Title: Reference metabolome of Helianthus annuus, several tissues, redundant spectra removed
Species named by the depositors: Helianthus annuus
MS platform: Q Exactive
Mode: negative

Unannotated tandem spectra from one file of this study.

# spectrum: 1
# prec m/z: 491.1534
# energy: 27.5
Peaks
59.0138:22.2
61.9882:3.9
68.9957:100.0
71.0138:4.0
85.0296:2.4
101.0244:3.7
112.9857:97.6
191.0559:2.8
431.2639:5.8
449.2758:6.7
$$$$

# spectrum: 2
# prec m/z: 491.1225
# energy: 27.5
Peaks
59.0138:5.7
78.9590:2.7
79.9574:2.9
96.9602:100.0
$$$$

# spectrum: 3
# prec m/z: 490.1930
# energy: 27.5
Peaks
61.9883:100.0
$$$$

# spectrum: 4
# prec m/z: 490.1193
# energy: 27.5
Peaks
59.0138:26.6
61.9883:92.9
164.0480:80.7
179.0714:100.0
181.1239:10.3
182.1265:8.0
270.0166:7.5
298.0115:15.2
313.0353:35.6
383.1348:6.8
$$$$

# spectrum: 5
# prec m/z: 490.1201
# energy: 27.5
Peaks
59.0138:21.8
61.9883:100.0
73.0294:3.5
96.9604:6.6
101.0244:3.9
120.9961:3.5
164.0480:65.2
179.0714:77.7
283.0133:7.1
383.1332:7.0
$$$$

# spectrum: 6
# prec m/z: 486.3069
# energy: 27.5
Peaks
61.9883:100.0
78.9589:4.9
152.9957:4.0
154.9998:3.6
255.2330:7.2
256.2363:19.1
257.2399:6.4
258.2412:7.5
379.3228:5.7
$$$$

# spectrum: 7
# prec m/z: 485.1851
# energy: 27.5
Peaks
99.0452:4.6
120.9965:100.0
233.1180:2.1
485.1843:6.8
$$$$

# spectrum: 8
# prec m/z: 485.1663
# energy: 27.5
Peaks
59.0137:2.9
60.9931:14.0
88.9880:100.0
89.0244:5.9
99.0449:2.3
118.9807:5.7
$$$$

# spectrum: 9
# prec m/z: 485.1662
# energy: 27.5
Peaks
59.0137:4.6
60.9930:15.6
71.0138:2.0
88.9880:100.0
89.0244:7.8
90.9860:6.3
99.0450:2.1
120.9966:16.6
122.9924:4.2
293.1051:2.0
$$$$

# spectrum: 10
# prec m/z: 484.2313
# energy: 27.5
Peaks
61.9883:100.0
78.9590:2.5
152.9958:3.3
255.2328:4.6
256.2363:9.1
399.2535:5.5
484.2281:35.4
$$$$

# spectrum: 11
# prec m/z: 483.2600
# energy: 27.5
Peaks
59.0138:100.0
$$$$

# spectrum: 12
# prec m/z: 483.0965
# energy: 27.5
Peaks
79.9573:3.6
95.9524:3.6
96.9601:100.0
146.0372:2.0
177.0192:2.5
192.0426:3.4
195.0663:2.1
207.0661:5.4
275.0231:3.5
483.0955:3.0
$$$$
